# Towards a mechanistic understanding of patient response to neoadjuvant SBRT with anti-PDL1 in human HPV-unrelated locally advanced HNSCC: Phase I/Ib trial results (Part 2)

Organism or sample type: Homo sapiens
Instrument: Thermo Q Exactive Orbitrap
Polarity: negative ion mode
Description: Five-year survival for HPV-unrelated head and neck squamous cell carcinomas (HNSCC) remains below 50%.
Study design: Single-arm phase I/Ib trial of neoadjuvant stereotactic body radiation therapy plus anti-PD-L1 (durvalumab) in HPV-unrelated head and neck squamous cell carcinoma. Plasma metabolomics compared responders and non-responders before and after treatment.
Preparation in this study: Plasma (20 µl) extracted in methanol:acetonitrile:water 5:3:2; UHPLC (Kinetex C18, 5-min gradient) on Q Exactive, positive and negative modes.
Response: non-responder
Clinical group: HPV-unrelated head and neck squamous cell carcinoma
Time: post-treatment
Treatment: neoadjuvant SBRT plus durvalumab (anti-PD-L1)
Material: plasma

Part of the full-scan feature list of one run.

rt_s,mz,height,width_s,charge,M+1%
45,156.990,9.1e4,4,-,-
45,142.974,8.1e4,5,-,-
45,360.953,8.0e4,4,-,-
45,346.937,8.0e4,3,-,-
45,442.956,7.9e4,4,-,-
45,128.958,7.7e4,4,-,-
45,496.928,7.1e4,3,-,-
45,456.910,6.9e4,3,-,-
45,428.940,6.1e4,4,-,-
45,195.991,5.8e4,4,-,-
45,374.906,5.7e4,3,-,-
45,414.925,5.6e4,3,-,-
45,588.898,5.6e4,3,-,-
45,564.915,5.5e4,3,-,-
45,592.947,5.4e4,3,-,-
45,524.896,5.3e4,3,-,-
45,752.905,5.3e4,2,-,-
45,270.975,5.0e4,4,-,-
45,332.922,4.8e4,3,-,-
45,240.928,4.8e4,3,-,-
45,278.950,4.7e4,4,-,-
45,670.902,4.6e4,2,-,-
45,482.912,4.3e4,3,-,-
45,632.902,4.1e4,3,-,-
45,606.900,4.1e4,3,-,-
45,620.916,3.9e4,3,-,-
45,834.907,3.8e4,2,-,-
45,550.901,3.7e4,2,-,-
45,400.909,3.6e4,2,-,-
45,264.934,3.4e4,4,-,-
45,284.990,3.3e4,7,-,-
45,714.904,3.2e4,1,-,-
45,281.073,3.1e4,4,-,-
45,534.963,2.9e4,3,-,-
45,682.937,2.8e4,2,-,-
45,418.951,2.8e4,3,-,-
45,124.000,2.6e4,3,-,-
45,614.949,2.6e4,2,-,-
45,282.958,2.4e4,4,-,-
45,688.903,2.4e4,2,-,-
45,150.066,2.3e4,5,-,-
45,654.906,4.5e4,2,-,-
45,668.922,3.8e4,2,-,-
45,722.894,3.4e4,2,-,-
45,546.962,2.7e4,2,-,-
46,316.984,2.0e5,3,-,-
46,384.972,1.5e5,3,-,-
46,438.944,1.2e5,3,-,-
46,331.000,1.1e5,3,-,-
46,436.928,1.1e5,3,-,-
46,348.976,1.1e5,5,-,-
46,504.915,1.0e5,3,-,-
46,398.987,9.9e4,3,-,-
46,452.960,9.5e4,3,-,-
46,450.943,9.0e4,3,-,-
46,640.890,8.3e4,2,-,-
46,572.902,7.8e4,2,-,-
46,382.956,7.5e4,4,-,-
46,518.931,7.5e4,3,-,-
46,424.928,7.0e4,3,-,-
46,558.887,6.7e4,2,-,-
46,586.918,6.0e4,3,-,-
46,532.946,5.7e4,2,-,-
46,466.975,5.7e4,5,-,-
46,708.878,5.3e4,2,-,-
46,506.932,5.0e4,3,-,-
46,600.934,4.7e4,2,-,-
46,520.948,4.7e4,4,-,-
46,626.875,4.3e4,2,-,-
46,464.959,4.2e4,3,-,-
46,345.015,4.0e4,3,-,-
46,396.972,3.6e4,2,-,-
46,308.916,3.5e4,4,-,-
46,480.991,3.4e4,4,-,-
46,360.928,3.2e4,4,-,-
46,442.894,3.1e4,3,-,-
46,256.959,3.0e4,7,-,-
46,694.862,2.7e4,2,-,-
46,352.978,2.5e4,3,-,-
46,494.886,2.4e4,2,-,-
46,172.940,2.2e4,5,-,-
46,336.930,2.2e4,4,-,-
46,492.915,2.0e4,2,-,-
46,562.873,2.0e4,2,-,-
46,390.902,1.9e4,2,-,-
46,338.962,1.6e4,2,-,-
46,356.940,1.5e5,3,-,-
46,181.009,1.2e5,5,-,-
46,490.900,9.5e4,3,-,-
46,170.943,6.0e4,5,-,-
46,612.896,2.9e4,2,-,-
46,386.930,2.7e4,3,-,-
46,680.882,2.3e4,2,-,-
46,173.081,2.2e4,2,-,-
46,438.886,2.0e4,2,-,-
46,490.936,1.9e4,3,-,-
46,414.899,1.7e4,2,-,-
47,792.701,3.9e4,3,-,-
47,210.936,2.4e4,3,-,-
47,598.880,2.4e4,2,-,-
